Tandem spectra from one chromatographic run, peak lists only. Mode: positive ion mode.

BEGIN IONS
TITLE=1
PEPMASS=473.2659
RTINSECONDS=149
473.2671 100
437.2919 2
282.2472 2
279.0994 7
195.0352 12
116.9707 4
59.0630 24
END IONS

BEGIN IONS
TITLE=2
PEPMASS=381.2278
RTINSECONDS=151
340.1924 3
339.2196 27
321.2114 100
END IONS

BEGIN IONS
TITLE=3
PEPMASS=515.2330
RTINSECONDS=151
515.2374 100
250.9934 5
232.9812 23
217.0207 4
END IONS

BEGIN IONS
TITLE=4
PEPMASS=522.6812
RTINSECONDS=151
520.6846 19
506.3704 5
505.2323 17
504.4080 17
504.3429 38
500.7995 9
491.7900 7
477.2301 7
459.2222 7
341.2955 6
238.9944 5
217.0197 8
184.0738 100
147.0260 4
125.0002 9
104.1088 19
86.0957 10
END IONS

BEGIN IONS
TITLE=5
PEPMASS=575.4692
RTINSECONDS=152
575.4672 20
557.4560 11
546.3516 3
533.2477 5
515.2364 100
321.2086 3
292.9977 2
250.9940 5
232.9826 8
END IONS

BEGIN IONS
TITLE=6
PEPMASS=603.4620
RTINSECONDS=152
603.4642 100
339.2198 27
321.2105 99
END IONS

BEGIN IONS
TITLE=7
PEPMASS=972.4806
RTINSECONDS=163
972.4840 20
654.3330 25
637.3061 100
581.2428 13
END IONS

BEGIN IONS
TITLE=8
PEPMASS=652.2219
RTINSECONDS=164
635.3408 3
635.2926 100
635.2441 5
579.2162 3
184.0731 5
122.0786 7
END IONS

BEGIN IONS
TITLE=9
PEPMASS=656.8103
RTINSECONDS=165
656.8133 5
640.3170 2
639.3135 100
638.3123 2
637.3060 22
583.2493 38
582.2469 9
581.2452 8
527.1854 9
526.1866 4
525.1790 2
END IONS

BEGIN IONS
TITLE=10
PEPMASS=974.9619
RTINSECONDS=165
974.9638 72
659.2853 82
658.3493 4
657.3482 4
656.3282 4
655.3291 3
654.3300 18
640.3135 11
639.3121 17
638.3068 26
637.3030 100
584.2593 3
583.2521 4
582.2412 5
581.2435 16
525.1761 4
END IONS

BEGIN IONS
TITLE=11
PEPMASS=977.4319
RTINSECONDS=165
977.4380 90
696.3511 4
660.3134 5
659.2872 100
654.3395 3
639.2825 3
638.3098 6
638.2829 2
637.2946 4
END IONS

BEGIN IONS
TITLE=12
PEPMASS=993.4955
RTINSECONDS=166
993.5078 13
728.9461 5
696.3575 55
695.3653 84
695.3415 21
659.3093 4
659.2784 2
655.3406 10
655.3146 3
654.3521 7
654.3252 16
638.3657 4
638.3294 29
638.2996 34
637.3046 100
581.2429 22
525.1809 4
END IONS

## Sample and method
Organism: Homo sapiens
Clinical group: no significant arthralgia, stayed on therapy
Time: baseline
Treatment: before aromatase inhibitor therapy
Method: positive mode
Material: serum
Data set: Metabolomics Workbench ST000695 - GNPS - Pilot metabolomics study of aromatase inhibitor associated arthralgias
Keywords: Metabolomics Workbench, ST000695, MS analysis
